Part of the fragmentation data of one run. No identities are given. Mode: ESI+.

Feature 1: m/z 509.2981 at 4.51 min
177.1285 9, 203.0518 11, 213.1243 100, 214.1279 19, 293.2118 12, 362.2295 10, 506.2876 12, 506.3145 16, 507.2778 10, 507.3416 10

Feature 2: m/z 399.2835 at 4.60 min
169.1030 17, 177.1343 17, 226.1799 37, 240.1922 24, 317.2109 23, 319.2225 20, 397.1877 26, 397.2262 24, 397.2587 49, 399.2825 100

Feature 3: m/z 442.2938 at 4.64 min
132.0757 44, 139.1122 20, 293.2156 19, 371.2617 16, 387.2581 14, 389.2721 21, 405.2600 16, 426.1881 14, 440.2908 13, 442.2917 100

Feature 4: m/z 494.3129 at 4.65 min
182.0831 30, 245.1578 49, 287.1609 33, 304.1907 65, 313.1834 29, 376.2104 49, 476.2969 100, 477.2984 31, 492.2620 34, 492.3298 64

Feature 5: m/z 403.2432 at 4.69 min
99.0785 62, 171.1199 53, 213.1142 59, 351.2236 53, 367.2217 52, 369.2457 100, 387.2571 61, 401.2318 85, 401.2684 66, 403.2462 64

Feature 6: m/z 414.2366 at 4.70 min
109.1020 77, 117.0692 50, 237.1476 56, 319.2247 82, 361.2370 64, 363.2188 82, 395.2568 100, 396.2195 98, 412.2243 80, 412.2774 85

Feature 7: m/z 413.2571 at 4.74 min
91.0553 68, 121.1020 77, 135.1194 84, 145.1040 100, 163.1145 69, 165.1255 73, 381.2100 71, 397.2190 69, 411.2006 78, 411.2441 93

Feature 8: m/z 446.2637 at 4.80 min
146.1040 9, 236.1237 9, 335.2221 9, 349.2099 24, 409.2728 11, 426.2605 14, 429.2973 11, 443.3498 9, 444.2585 12, 446.2632 100

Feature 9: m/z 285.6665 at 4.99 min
206.1131 30, 215.1182 50, 224.1252 87, 233.1318 64, 242.1359 53, 251.1434 63, 260.1472 100, 261.1535 14, 263.1481 18, 272.1564 54

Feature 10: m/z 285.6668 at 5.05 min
206.1167 22, 215.1220 49, 224.1277 100, 233.1315 37, 242.1376 27, 251.1423 69, 254.2070 20, 260.1459 25, 272.1548 48, 274.1606 20

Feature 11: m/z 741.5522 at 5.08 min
261.2225 16, 279.2343 81, 280.2380 20, 297.2434 82, 298.2491 16, 315.2532 25, 333.2646 100, 334.2687 15, 355.2597 17, 373.2760 18

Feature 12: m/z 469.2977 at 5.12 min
355.2634 76, 410.2534 48, 419.2588 65, 429.2234 49, 433.3313 55, 437.2764 48, 447.2417 100, 465.2519 72, 467.3088 55, 467.3419 40

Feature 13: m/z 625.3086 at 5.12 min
166.0874 18, 291.1701 22, 333.1327 14, 375.1400 23, 498.2031 15, 500.2241 31, 622.0305 26, 623.2928 31, 623.4042 18, 625.3074 100

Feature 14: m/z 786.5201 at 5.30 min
279.2336 100, 280.2346 15, 301.2115 25, 355.2646 49, 356.2667 17, 361.2029 13, 373.2737 47, 374.2795 13, 378.2307 25, 426.3176 27

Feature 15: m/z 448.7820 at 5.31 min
276.1970 51, 355.2646 34, 419.2678 39, 428.2707 47, 428.7728 31, 429.2281 61, 437.2748 66, 446.2804 90, 447.2411 100, 447.2744 61

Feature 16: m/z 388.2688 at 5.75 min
119.0863 20, 147.1159 25, 213.1659 21, 355.2655 100, 369.2420 54, 370.2676 48, 371.2613 32, 373.2747 45, 386.2401 28, 388.2665 35

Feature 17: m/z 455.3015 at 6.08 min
109.1039 9, 151.0759 8, 251.2088 12, 279.2315 8, 417.2871 8, 423.2738 8, 453.2606 9, 453.2915 11, 453.3441 8, 455.2979 100

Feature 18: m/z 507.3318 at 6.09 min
95.0856 13, 221.1571 11, 229.1576 12, 279.2345 15, 345.2139 10, 455.2757 11, 487.3522 14, 505.2743 23, 505.3594 29, 507.3291 100

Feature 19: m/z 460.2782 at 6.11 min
81.0693 40, 110.0721 35, 133.1005 34, 146.0271 33, 239.1618 35, 407.2821 36, 414.3085 58, 457.3419 35, 458.3331 50, 460.2747 100

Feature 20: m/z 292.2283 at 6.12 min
95.0875 16, 120.0822 27, 151.1122 42, 164.1460 22, 176.1476 27, 270.1667 15, 274.2228 45, 275.1963 21, 277.2085 32, 292.2306 100

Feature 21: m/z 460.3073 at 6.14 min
146.0268 23, 159.0835 22, 163.1152 19, 414.3200 28, 440.2542 21, 442.2594 32, 444.2938 23, 458.2401 19, 458.3430 36, 460.3102 100

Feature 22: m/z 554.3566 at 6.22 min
237.1486 65, 277.2185 63, 279.2354 90, 357.2844 43, 521.3469 42, 551.3294 100, 551.3850 39, 552.3132 56, 552.3643 41, 552.3965 43

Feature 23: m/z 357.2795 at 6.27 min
121.0986 9, 135.1177 23, 145.1003 20, 147.1151 10, 149.1337 18, 247.1661 13, 309.2565 34, 337.2523 10, 355.2628 100, 357.2833 88

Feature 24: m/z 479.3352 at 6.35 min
147.0773 45, 199.1145 48, 203.1427 52, 223.1742 60, 279.2357 71, 285.1859 86, 349.2820 48, 459.3070 52, 477.3235 100, 477.7596 48

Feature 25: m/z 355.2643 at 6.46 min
81.0689 7, 95.0877 7, 117.0730 8, 119.0851 11, 133.0997 7, 221.1513 7, 291.2233 8, 337.2491 10, 353.2383 9, 355.2654 100

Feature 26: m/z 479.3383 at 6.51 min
95.0840 69, 149.0944 43, 221.1534 63, 279.2334 41, 361.2358 40, 459.3128 39, 477.2671 47, 477.3041 54, 477.3405 40, 479.3411 100

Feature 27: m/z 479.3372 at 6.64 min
187.1138 45, 279.2336 72, 308.2233 70, 349.2376 38, 461.3250 100, 462.3270 59, 476.3030 43, 476.3332 42, 477.2980 61, 477.3161 60

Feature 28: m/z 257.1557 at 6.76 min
119.0866 13, 147.1170 16, 198.1115 13, 216.1299 22, 225.1329 92, 233.1329 17, 234.1383 100, 235.1034 13, 237.1441 12, 246.1468 38

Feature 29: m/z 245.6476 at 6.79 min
107.0853 20, 171.1420 16, 197.1057 25, 199.1673 20, 216.1282 18, 225.1331 25, 233.1269 19, 234.1381 100, 237.1392 31, 243.1383 36

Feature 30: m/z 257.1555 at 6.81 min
133.0846 18, 197.1043 12, 198.1240 10, 207.1295 12, 225.1319 57, 234.1389 98, 237.1436 46, 239.0972 11, 243.1448 30, 246.1494 100

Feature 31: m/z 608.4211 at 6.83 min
277.2159 16, 357.2786 74, 358.2881 15, 395.2271 16, 413.2354 13, 431.2442 20, 449.2563 36, 605.4577 19, 606.4006 16, 608.4241 100

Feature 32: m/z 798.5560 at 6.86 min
261.2217 13, 307.2643 100, 308.2697 25, 329.2443 12, 347.2555 9, 355.2673 8, 357.2804 31, 406.2608 22, 410.2680 15, 410.3279 13

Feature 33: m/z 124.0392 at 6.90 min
80.0491 4, 124.0393 100

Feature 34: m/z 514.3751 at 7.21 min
159.1179 72, 184.0724 83, 195.1384 46, 331.2613 50, 333.2768 47, 460.3199 44, 461.3264 100, 479.3434 80, 512.3072 77, 512.4058 92

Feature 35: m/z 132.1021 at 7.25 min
86.0956 70, 132.1024 100

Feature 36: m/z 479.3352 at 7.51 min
121.1011 14, 145.1001 9, 221.1588 9, 339.2913 100, 340.2958 12, 383.2991 9, 433.2328 8, 476.2717 10, 476.3098 8, 477.3204 19

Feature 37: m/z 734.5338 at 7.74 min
266.2841 31, 267.2879 7, 277.2321 4, 284.2939 9, 420.2920 5, 438.2991 100, 439.3018 21, 440.3117 8, 731.4563 5, 732.4525 5

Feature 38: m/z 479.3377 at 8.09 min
165.0912 67, 221.1554 78, 223.1734 61, 249.1829 65, 441.3017 60, 443.3117 70, 461.3256 72, 462.3246 48, 477.3256 67, 479.3369 100

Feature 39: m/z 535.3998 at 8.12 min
145.1018 20, 365.3162 30, 403.2843 21, 499.3872 31, 517.3976 28, 532.3672 80, 533.2885 58, 533.3463 21, 533.3851 32, 535.3992 100

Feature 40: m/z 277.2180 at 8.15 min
79.0536 32, 93.0667 25, 147.1158 32, 148.1206 25, 149.0226 84, 217.1069 17, 243.1689 26, 261.2200 18, 268.1530 19, 277.2197 100

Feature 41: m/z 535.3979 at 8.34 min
104.1058 36, 184.0743 47, 189.1638 34, 221.1508 36, 223.1728 47, 265.1836 33, 403.2869 39, 517.3863 60, 533.3801 47, 535.3965 100

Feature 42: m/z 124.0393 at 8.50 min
80.0483 9, 124.0391 100

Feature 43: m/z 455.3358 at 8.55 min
85.0279 3, 115.0375 2, 119.0870 2, 173.1337 2, 313.2708 2, 419.3250 5, 452.3759 11, 453.3147 4, 453.3760 7, 455.3356 100

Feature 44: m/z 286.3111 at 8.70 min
135.1156 9, 190.1752 9, 209.0950 18, 211.0347 12, 240.1493 10, 254.1475 12, 260.1473 9, 267.1401 28, 283.1579 16, 286.3098 100

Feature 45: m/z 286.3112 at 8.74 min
100.0848 7, 113.0633 8, 136.9335 7, 157.0197 7, 181.0793 10, 210.1154 9, 266.1372 9, 279.1306 8, 284.3344 8, 286.3119 100

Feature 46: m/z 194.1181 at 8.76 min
89.0624 5, 133.0868 10, 135.0450 52, 135.1168 12, 194.1209 100

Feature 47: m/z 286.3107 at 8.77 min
149.1339 11, 205.2018 11, 224.1376 14, 229.1679 13, 256.0397 10, 260.1901 10, 266.1502 10, 274.1744 12, 284.1548 11, 286.3104 100

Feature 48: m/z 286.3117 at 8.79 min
85.0983 14, 210.1053 7, 223.0739 8, 225.1327 7, 243.0265 16, 245.1032 7, 250.1895 8, 265.1651 9, 277.1551 8, 286.3102 100

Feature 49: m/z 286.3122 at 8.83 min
129.0387 11, 185.0810 10, 191.0853 12, 201.1199 10, 202.0144 10, 233.1115 15, 259.1901 15, 277.1566 13, 280.1850 11, 286.3128 100

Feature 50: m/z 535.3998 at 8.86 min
104.1066 82, 121.0995 30, 184.0741 100, 291.2340 30, 500.3854 24, 503.3369 33, 517.3826 47, 532.3677 88, 533.3832 96, 535.4039 48

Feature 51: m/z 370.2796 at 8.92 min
81.0707 7, 109.0993 9, 215.1826 11, 229.1949 8, 266.2809 10, 335.2676 9, 351.2941 10, 355.2605 7, 361.7368 7, 370.2787 100

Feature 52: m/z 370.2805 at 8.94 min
81.0683 8, 133.0986 6, 243.2070 7, 266.2860 9, 307.2624 7, 309.2791 8, 317.2240 6, 324.2672 9, 355.3337 6, 370.2757 100

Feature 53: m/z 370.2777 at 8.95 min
109.1021 9, 133.1008 15, 161.1354 13, 193.1989 8, 196.1168 8, 243.2078 11, 245.2240 9, 266.2867 14, 368.3416 13, 370.2779 100

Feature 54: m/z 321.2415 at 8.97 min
121.0998 15, 151.1109 14, 229.1916 11, 251.1425 13, 275.2096 25, 300.6882 11, 305.2485 48, 306.2570 19, 319.3044 16, 321.2372 100

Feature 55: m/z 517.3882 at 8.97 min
109.0975 30, 173.1291 37, 277.2127 41, 342.3106 50, 405.2960 37, 462.2651 37, 501.4084 38, 514.3746 47, 515.3459 33, 517.3936 100

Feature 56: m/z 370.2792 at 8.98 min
81.0685 9, 93.0676 9, 161.1318 17, 215.1833 9, 263.2391 14, 266.2853 21, 309.2929 8, 324.2703 21, 355.2591 8, 370.2767 100

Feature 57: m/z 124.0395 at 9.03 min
123.0919 11, 124.0383 100, 124.0861 19

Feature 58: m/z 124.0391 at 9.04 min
97.0402 6, 124.0402 100

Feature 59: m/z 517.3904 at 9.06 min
145.0993 41, 201.1263 68, 277.2184 36, 387.3327 35, 389.3063 59, 462.2672 70, 480.2697 62, 499.3741 37, 514.3580 70, 515.3723 100

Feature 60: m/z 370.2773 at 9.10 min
81.0652 7, 109.0974 6, 159.1154 7, 253.1164 7, 263.2359 10, 266.2865 10, 324.2757 12, 352.2921 6, 355.2664 15, 370.2793 100

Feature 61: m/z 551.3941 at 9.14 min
185.1336 23, 223.1653 21, 374.2592 100, 374.7652 46, 517.3857 28, 531.3759 26, 548.3606 40, 548.4343 38, 549.3805 87, 551.3994 61

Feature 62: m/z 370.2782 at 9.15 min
97.0980 6, 151.1350 6, 187.1540 6, 245.2272 7, 263.2380 37, 266.2942 9, 337.2811 6, 355.2956 5, 368.3175 5, 370.2779 100

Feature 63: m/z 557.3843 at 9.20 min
121.1022 4, 279.2415 4, 307.2630 5, 369.3362 15, 370.3445 7, 537.3302 4, 554.3479 11, 555.3719 15, 555.4395 10, 557.3829 100

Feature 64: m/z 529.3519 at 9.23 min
85.0621 4, 179.1418 4, 289.2170 5, 338.1968 4, 359.2913 4, 509.3770 5, 526.3207 5, 526.4374 14, 527.3560 10, 529.3502 100

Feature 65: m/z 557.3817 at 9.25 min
106.0476 5, 302.2236 5, 369.3420 15, 370.3489 7, 449.3081 8, 554.3408 15, 555.3565 18, 555.4025 9, 555.4413 11, 557.3821 100

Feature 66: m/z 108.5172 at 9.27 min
77.9970 16, 87.0036 100, 94.9564 18, 95.0108 25, 96.0097 53, 105.0145 18

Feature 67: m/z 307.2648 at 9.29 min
95.0838 20, 107.0831 18, 109.1033 33, 123.1209 20, 137.1311 49, 181.1143 18, 221.1561 16, 241.1116 16, 261.2231 40, 307.2677 100

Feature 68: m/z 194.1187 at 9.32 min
83.0819 11, 109.0629 7, 120.0796 7, 135.0474 15, 194.1208 100

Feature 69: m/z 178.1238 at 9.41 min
119.0507 17, 178.1239 100

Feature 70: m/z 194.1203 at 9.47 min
119.0414 10, 120.0800 11, 134.0686 18, 135.0433 32, 139.1106 6, 141.9576 5, 163.0921 16, 176.0825 8, 194.1179 100

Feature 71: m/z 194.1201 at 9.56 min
95.0851 12, 107.0473 9, 135.0440 23, 149.0076 6, 167.0257 4, 194.1180 100

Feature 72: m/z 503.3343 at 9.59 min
197.0814 49, 261.1112 13, 279.1565 30, 465.3676 16, 487.3006 30, 487.3371 16, 500.3520 15, 501.3112 37, 501.4025 75, 503.3375 100

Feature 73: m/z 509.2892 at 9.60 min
135.1181 4, 142.0270 7, 163.1527 4, 369.3562 5, 475.3781 4, 490.3737 4, 506.3501 5, 506.3974 4, 507.3641 7, 509.2895 100

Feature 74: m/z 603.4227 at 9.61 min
119.0872 3, 277.2124 4, 584.4790 3, 585.4188 5, 586.4164 3, 600.4024 7, 600.4830 5, 601.4061 36, 601.4871 14, 603.4234 100

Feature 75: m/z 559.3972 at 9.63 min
121.1004 6, 235.1295 5, 319.2303 4, 336.2256 6, 504.2541 5, 556.3757 4, 556.4250 7, 557.3839 100, 557.4484 11, 559.3961 77

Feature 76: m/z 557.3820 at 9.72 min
207.1369 3, 235.1359 3, 263.1618 3, 279.2332 3, 336.2280 4, 501.3283 5, 539.3754 3, 555.3687 14, 555.4337 5, 557.3810 100

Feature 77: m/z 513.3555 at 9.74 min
127.0176 3, 142.0309 4, 163.0747 4, 263.1698 4, 462.2612 6, 510.2899 8, 510.3959 4, 511.3383 21, 511.4278 3, 513.3553 100

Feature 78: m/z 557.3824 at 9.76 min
104.1065 2, 263.1638 3, 279.2318 3, 501.3305 2, 501.4016 2, 537.4131 2, 541.3878 2, 555.3656 19, 555.4277 5, 557.3829 100

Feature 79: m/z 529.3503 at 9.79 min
86.0952 1, 189.1644 2, 219.0985 3, 221.1525 1, 251.2063 1, 280.1687 1, 376.2722 3, 527.3383 4, 527.3764 5, 529.3507 100

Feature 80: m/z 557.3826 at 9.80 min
205.1606 2, 263.2384 3, 280.1638 2, 376.2700 7, 519.4053 2, 539.3824 2, 541.3871 3, 555.3676 18, 555.4367 2, 557.3813 100

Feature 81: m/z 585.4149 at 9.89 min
145.1069 3, 151.1167 4, 335.2076 3, 406.2675 3, 489.3654 3, 567.3951 5, 582.3599 3, 583.3953 25, 583.4585 5, 585.4126 100

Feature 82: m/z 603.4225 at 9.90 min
140.0671 3, 277.2166 4, 337.2064 3, 583.3956 3, 583.4713 4, 586.4177 3, 600.4892 3, 601.4074 30, 601.4855 19, 603.4238 100

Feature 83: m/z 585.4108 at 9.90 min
151.1128 3, 159.1153 3, 225.1652 3, 277.2169 4, 305.2450 4, 527.3454 3, 582.3795 5, 582.4658 4, 583.3929 20, 585.4119 100

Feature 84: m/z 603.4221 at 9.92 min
95.0847 3, 116.0680 3, 119.0841 3, 585.4410 3, 586.4214 3, 600.4299 5, 600.4771 3, 601.4024 35, 601.4789 18, 603.4233 100

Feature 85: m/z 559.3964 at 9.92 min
557.3811 100, 557.4619 11, 559.3973 70

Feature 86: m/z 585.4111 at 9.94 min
191.1102 4, 195.1442 3, 279.2221 4, 341.3059 5, 582.3893 6, 582.4666 5, 583.3176 5, 583.3970 32, 583.4730 6, 585.4134 100

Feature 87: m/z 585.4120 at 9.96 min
205.1279 5, 279.2291 6, 551.4090 4, 568.4095 7, 571.4297 8, 582.3741 8, 582.4131 7, 583.3954 23, 583.4819 9, 585.4122 100

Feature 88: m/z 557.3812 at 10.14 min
123.0807 3, 133.0981 3, 265.1847 3, 279.2285 5, 317.2500 7, 520.4018 3, 521.4340 3, 555.3617 15, 555.4321 3, 557.3815 100

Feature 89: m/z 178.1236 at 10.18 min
85.0962 4, 119.0502 5, 119.0880 10, 128.1731 11, 137.0932 7, 161.1405 14, 176.1235 11, 178.1249 100

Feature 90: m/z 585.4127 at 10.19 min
121.1008 5, 137.0439 5, 158.1035 5, 177.1485 4, 571.4493 5, 582.3889 5, 582.4493 5, 583.4023 18, 583.4573 8, 585.4136 100

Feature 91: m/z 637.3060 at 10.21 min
239.0468 4, 337.0251 30, 338.0253 4, 393.0866 20, 469.1219 5, 525.1840 19, 526.1846 7, 581.2435 65, 582.2479 21, 637.3060 100

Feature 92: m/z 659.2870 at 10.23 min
175.1157 2, 337.0287 2, 339.2902 5, 583.2466 3, 639.3081 7, 641.4610 3, 656.4498 3, 656.5408 2, 657.4665 19, 659.2900 100

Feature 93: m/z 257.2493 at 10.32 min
85.1018 19, 89.0592 21, 95.0856 14, 97.0997 7, 104.0792 8, 163.1465 8, 177.0499 8, 195.1832 8, 239.1511 9, 257.2508 100

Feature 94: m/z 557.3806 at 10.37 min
117.0714 2, 123.0837 2, 219.1000 2, 251.2001 3, 279.2397 2, 314.2984 2, 554.3614 2, 555.3645 13, 555.4399 4, 557.3811 100

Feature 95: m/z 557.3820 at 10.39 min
131.0856 1, 195.1174 2, 537.4173 2, 539.3600 1, 539.4584 1, 541.3876 1, 554.4558 1, 555.3654 8, 555.4516 3, 557.3823 100

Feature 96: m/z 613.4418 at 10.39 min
219.1394 4, 277.2183 4, 318.2190 3, 469.3225 3, 595.4160 3, 597.4492 3, 610.4135 4, 611.4288 41, 611.5016 8, 613.4438 100

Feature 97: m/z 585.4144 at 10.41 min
81.0698 3, 235.1311 5, 346.2475 3, 397.3676 4, 567.4061 3, 582.3685 5, 582.4417 5, 583.3959 14, 583.4726 8, 585.4147 100

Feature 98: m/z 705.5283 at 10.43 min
184.0742 100, 185.0768 6, 279.2313 7, 365.3048 23, 366.3109 7, 702.5009 7, 703.4476 9, 703.5099 16, 703.5720 15, 705.5255 45

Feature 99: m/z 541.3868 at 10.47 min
189.1278 4, 282.2823 9, 300.2915 7, 301.0617 5, 318.2209 9, 355.0761 4, 374.0924 4, 538.4275 4, 539.3713 25, 541.3845 100

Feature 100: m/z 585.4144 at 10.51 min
137.1364 3, 149.0974 3, 207.1305 3, 279.2298 3, 547.4387 4, 567.4031 3, 569.4140 3, 583.3969 19, 583.4595 7, 585.4130 100

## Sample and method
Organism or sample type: Mus musculus
Instrument: maXis
Treatment: high-fat diet
Extract: ethanol-water (9:1)
Time: 6 months
Strain: C57Bl/6
Material: feces
Genotype: Cd8a knockout
Health: NASH, obesity, CD8KO
Method: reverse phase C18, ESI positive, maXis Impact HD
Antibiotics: none
Title: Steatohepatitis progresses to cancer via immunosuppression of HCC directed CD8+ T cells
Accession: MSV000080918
